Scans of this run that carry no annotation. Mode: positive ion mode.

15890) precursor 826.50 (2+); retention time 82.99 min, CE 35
273.27 [6] | 460.48 [18] | 461.46 [5] | 485.05 [10]
524.43 [5] | 549.41 [4] | 596.35 [43] | 607.33 [8]
656.43 [7] | 664.55 [6] | 668.24 [17] | 690.30 [7]
695.16 [5] | 696.76 [7] | 712.54 [11] | 732.47 [100]
734.08 [6] | 738.98 [9] | 793.56 [6] | 807.99 [6]
808.61 [5] | 813.43 [10] | 883.81 [9] | 995.38 [12]
1011.31 [5] | 1011.93 [8] | 1024.03 [4] | 1089.50 [6]
1107.49 [23] | 1108.10 [6] | 1191.78 [9] | 1267.78 [16]
1326.72 [9] | 1379.70 [72] | 1463.67 [7] | 1464.29 [4]

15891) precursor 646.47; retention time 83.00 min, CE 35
215.14 [2] | 220.87 [2] | 250.93 [1] | 258.94 [6]
265.09 [4] | 267.35 [1] | 279.05 [2] | 292.97 [2]
309.42 [2] | 311.29 [2] | 329.00 [1] | 346.54 [2]
391.07 [2] | 397.10 [2] | 435.02 [1] | 485.45 [1]
501.28 [2] | 503.20 [7] | 525.45 [2] | 526.53 [1]
572.10 [5] | 587.04 [3] | 589.34 [9] | 601.04 [2]
602.29 [4] | 610.08 [1] | 627.50 [3] | 628.76 [31]
629.43 [100]

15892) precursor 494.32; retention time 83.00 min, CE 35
166.08 [1] | 184.01 [28] | 192.23 [3] | 303.37 [1]
320.29 [1] | 341.51 [1] | 368.79 [1] | 427.83 [1]
449.39 [2] | 450.36 [2] | 458.93 [1] | 476.36 [100]
477.24 [3]

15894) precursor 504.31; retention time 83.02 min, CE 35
363.32 [100] | 486.36 [6]

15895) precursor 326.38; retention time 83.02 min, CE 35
184.17 [2] | 186.23 [51] | 252.32 [3] | 269.29 [2]
270.27 [4] | 308.28 [100]

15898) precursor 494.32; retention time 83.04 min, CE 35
184.02 [21] | 192.07 [1] | 316.16 [1] | 448.49 [1]
452.83 [1] | 476.37 [100]

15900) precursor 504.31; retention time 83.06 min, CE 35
363.35 [100] | 486.21 [6]

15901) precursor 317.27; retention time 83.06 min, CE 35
97.16 [4] | 150.97 [10] | 188.30 [3] | 195.05 [7]
198.23 [5] | 220.01 [3] | 221.01 [2] | 223.14 [3]
227.29 [5] | 229.17 [18] | 233.05 [2] | 235.17 [4]
237.67 [12] | 255.37 [6] | 259.48 [6] | 261.16 [1]
271.42 [16] | 275.23 [7] | 281.13 [11] | 299.18 [100]
300.12 [18] | 303.17 [13]

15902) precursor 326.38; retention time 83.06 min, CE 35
186.26 [22] | 252.29 [3] | 270.34 [2] | 308.23 [100]

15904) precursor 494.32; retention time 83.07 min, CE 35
184.00 [20] | 344.33 [2] | 425.30 [1] | 448.19 [1]
476.39 [100] | 477.24 [2] | 485.30 [1]

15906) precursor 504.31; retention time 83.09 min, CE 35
363.32 [100] | 486.27 [6]

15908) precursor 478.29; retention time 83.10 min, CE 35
184.04 [2] | 186.83 [3] | 197.03 [1] | 212.24 [1]
242.16 [4] | 282.32 [3] | 293.80 [1] | 295.33 [5]
311.33 [3] | 327.68 [6] | 337.37 [100] | 341.33 [2]
343.44 [2] | 371.25 [2] | 406.56 [4] | 432.40 [2]
435.07 [1] | 460.31 [53]

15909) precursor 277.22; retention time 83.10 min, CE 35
80.88 [4] | 90.91 [6] | 92.89 [14] | 104.87 [5]
107.05 [12] | 119.00 [6] | 121.06 [31] | 135.11 [69]
145.07 [8] | 147.06 [14] | 149.04 [86] | 151.23 [5]
161.08 [20] | 163.20 [32] | 167.13 [5] | 171.06 [12]
172.99 [4] | 175.02 [15] | 177.02 [14] | 181.07 [29]
185.11 [7] | 189.10 [5] | 193.11 [8] | 195.09 [22]
199.12 [8] | 203.15 [6] | 207.11 [20] | 209.02 [4]
213.26 [10] | 217.04 [12] | 221.21 [29] | 231.16 [25]
235.20 [41] | 241.24 [59] | 249.14 [5] | 259.26 [100]

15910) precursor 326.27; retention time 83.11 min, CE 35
186.29 [22] | 252.33 [4] | 269.55 [1] | 270.31 [3]
308.22 [100]

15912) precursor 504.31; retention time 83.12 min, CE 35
363.33 [15] | 364.32 [100] | 486.49 [1] | 487.29 [9]
488.38 [1]

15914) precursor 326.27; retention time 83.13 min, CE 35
186.19 [12] | 252.36 [5] | 280.09 [1] | 308.18 [100]

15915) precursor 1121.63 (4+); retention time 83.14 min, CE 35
865.60 [4] | 890.19 [3] | 990.17 [6] | 1008.59 [11]
1046.92 [6] | 1074.25 [6] | 1091.87 [3] | 1094.81 [3]
1195.69 [7] | 1247.95 [12] | 1348.28 [10] | 1405.60 [4]
1460.90 [6] | 1788.20 [15] | 1838.85 [3] | 1903.65 [3]
1919.46 [7] | 1939.84 [14] | 1943.66 [16] | 1947.32 [4]
1948.35 [5] | 1953.76 [21] | 1955.32 [4] | 1958.61 [9]
1963.72 [7] | 1974.98 [38] | 1976.35 [14] | 1983.68 [80]
1986.10 [14] | 1989.07 [4] | 1989.96 [15] | 1990.88 [4]
1992.54 [19] | 1993.25 [3] | 1998.87 [3] | 1999.58 [100]

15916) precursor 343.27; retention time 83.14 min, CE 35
136.96 [2] | 175.00 [1] | 234.93 [1] | 247.32 [2]
259.07 [1] | 273.01 [2] | 296.35 [6] | 297.40 [6]
301.98 [2] | 307.42 [6] | 315.15 [1] | 325.27 [100]
326.32 [3]

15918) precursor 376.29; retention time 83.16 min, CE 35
137.03 [24] | 165.20 [13] | 173.14 [5] | 190.20 [11]
203.07 [7] | 214.19 [11] | 222.13 [6] | 228.97 [22]
244.30 [15] | 245.11 [7] | 254.95 [3] | 256.23 [8]
263.28 [3] | 271.35 [7] | 276.46 [8] | 277.37 [4]
303.00 [6] | 309.52 [7] | 311.03 [11] | 313.59 [30]
314.49 [21] | 317.33 [10] | 320.30 [5] | 322.59 [31]
327.22 [9] | 331.12 [17] | 334.97 [18] | 340.99 [84]
341.68 [7] | 344.73 [59] | 345.45 [4] | 358.27 [100]
359.12 [75] | 361.37 [10] | 364.60 [49] | 376.05 [13]

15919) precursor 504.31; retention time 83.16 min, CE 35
340.34 [1] | 363.45 [46] | 364.36 [100] | 386.13 [1]
445.36 [1] | 447.14 [1] | 486.28 [2] | 487.33 [11]

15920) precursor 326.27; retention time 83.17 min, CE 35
186.24 [22] | 252.12 [4] | 269.27 [2] | 270.06 [3]
295.32 [1] | 308.23 [100]

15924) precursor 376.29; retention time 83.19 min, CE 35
122.69 [4] | 130.75 [4] | 152.06 [4] | 156.96 [15]
165.20 [4] | 178.39 [2] | 202.93 [2] | 206.91 [2]
208.07 [3] | 209.28 [6] | 228.35 [3] | 233.25 [12]
236.26 [4] | 261.07 [6] | 265.52 [8] | 271.23 [6]
288.52 [7] | 289.25 [6] | 290.41 [3] | 295.08 [4]
299.35 [36] | 306.29 [3] | 320.23 [4] | 327.30 [29]
330.62 [26] | 332.10 [9] | 333.10 [4] | 335.15 [7]
340.61 [24] | 341.42 [45] | 356.74 [11] | 357.59 [11]
358.66 [100] | 359.36 [20] | 360.87 [7] | 367.87 [6]

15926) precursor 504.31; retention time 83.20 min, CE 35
147.08 [3] | 197.99 [2] | 289.46 [1] | 333.41 [3]
356.00 [2] | 363.37 [29] | 364.45 [100] | 371.13 [3]
413.75 [3] | 446.40 [4] | 469.41 [2] | 486.38 [4]
488.66 [2] | 496.24 [7]

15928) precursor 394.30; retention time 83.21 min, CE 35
132.14 [35] | 137.94 [20] | 150.14 [25] | 182.30 [9]
188.98 [7] | 196.15 [25] | 236.99 [21] | 257.18 [8]
259.10 [11] | 263.97 [31] | 273.22 [11] | 281.24 [18]
283.31 [9] | 291.82 [5] | 297.14 [9] | 306.74 [6]
310.19 [16] | 321.42 [36] | 323.16 [18] | 336.65 [9]
341.38 [61] | 348.40 [19] | 350.55 [18] | 353.21 [5]
359.06 [10] | 361.98 [13] | 364.73 [55] | 365.52 [36]
366.72 [6] | 372.81 [26] | 376.30 [100] | 377.36 [32]
389.84 [10] | 394.06 [8]

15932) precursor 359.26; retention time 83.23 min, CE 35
152.55 [3] | 161.24 [2] | 202.97 [2] | 231.33 [5]
239.22 [3] | 247.28 [1] | 251.38 [19] | 261.34 [2]
265.26 [9] | 269.23 [2] | 272.98 [1] | 291.09 [3]
298.38 [3] | 309.94 [1] | 313.32 [1] | 323.28 [11]
341.23 [100] | 342.20 [7] | 349.80 [6]

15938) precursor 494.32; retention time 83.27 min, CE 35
167.22 [1] | 184.04 [23] | 184.98 [7] | 287.10 [1]
348.82 [4] | 435.49 [1] | 441.32 [1] | 460.20 [2]
476.48 [43] | 477.45 [100] | 479.37 [1]

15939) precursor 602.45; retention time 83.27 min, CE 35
215.14 [5] | 220.57 [6] | 239.30 [12] | 265.39 [5]
308.97 [14] | 497.42 [13] | 585.36 [100]

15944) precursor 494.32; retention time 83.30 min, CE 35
145.11 [1] | 184.10 [30] | 185.20 [1] | 254.03 [2]
336.06 [2] | 377.10 [1] | 408.40 [1] | 418.25 [1]
437.15 [1] | 448.35 [1] | 449.69 [1] | 472.27 [1]
476.32 [61] | 477.42 [100] | 478.13 [1] | 487.09 [1]

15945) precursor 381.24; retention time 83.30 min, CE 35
179.10 [2] | 224.95 [1] | 249.17 [1] | 255.13 [2]
277.55 [1] | 293.30 [2] | 302.98 [1] | 310.92 [1]
321.07 [4] | 323.39 [1] | 332.28 [1] | 333.33 [2]
335.33 [3] | 345.31 [1] | 352.19 [1] | 363.29 [100]
364.31 [4]

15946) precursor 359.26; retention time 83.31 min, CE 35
161.09 [1] | 227.03 [2] | 233.26 [1] | 240.23 [3]
247.23 [3] | 251.22 [14] | 265.29 [10] | 267.31 [5]
282.57 [1] | 285.39 [1] | 291.38 [2] | 293.65 [1]
298.26 [2] | 301.37 [2] | 304.01 [1] | 312.49 [3]
313.18 [1] | 315.40 [5] | 318.11 [1] | 323.24 [1]
328.35 [1] | 341.18 [100] | 342.41 [3]

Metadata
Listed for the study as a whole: food metagenome, blank sample
Mass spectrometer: LTQ-FT (Thermo Fisher Scientific)
This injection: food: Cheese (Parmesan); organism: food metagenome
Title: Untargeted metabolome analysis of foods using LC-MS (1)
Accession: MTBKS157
